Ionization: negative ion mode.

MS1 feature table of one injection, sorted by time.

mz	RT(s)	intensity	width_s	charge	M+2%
104.930	1155	4.3e0	4	-	-
144.890	1155	4.1e0	4	-	-
233.898	1155	2.0e0	5	-	-
160.892	1156	1.4e1	4	-	-
152.899	1156	7.1e0	3	-	-
138.015	1156	4.1e0	7	-	-
146.938	1156	1.8e1	7	-	-
116.928	1156	1.5e1	4	-	-
274.862	1156	4.1e0	5	-	-
440.836	1156	4.1e0	3	-	-
142.891	1156	3.0e0	3	-	-
262.859	1157	1.2e1	6	-	-
234.901	1157	5.1e0	3	-	-
261.873	1157	4.1e0	4	-	-
122.894	1157	2.0e0	7	-	-
210.954	1158	5.1e0	4	-	-
118.993	1159	1.2e1	9	-	-
129.934	1159	3.0e0	4	-	-
130.976	1159	3.0e0	3	-	-
145.938	1160	9.1e0	7	-	-
128.929	1160	7.1e0	4	-	-
157.937	1160	5.1e0	5	-	-
137.007	1160	5.2e1	6	-	-
190.924	1160	2.0e1	7	-	-
114.954	1160	4.1e0	4	-	-
144.897	1161	5.1e0	4	-	-
164.893	1161	9.8e0	10	-	-
100.931	1161	5.1e0	3	-	-
162.896	1162	1.4e1	3	-	-
129.882	1162	5.1e0	9	-	-
160.897	1164	1.3e1	9	-	-
174.878	1164	1.2e1	2	-	-
218.868	1164	9.1e0	3	-	-
134.990	1166	1.4e1	3	-	-
105.940	1166	5.1e0	4	-	-
687.617	1168	2.0e0	4	-	-
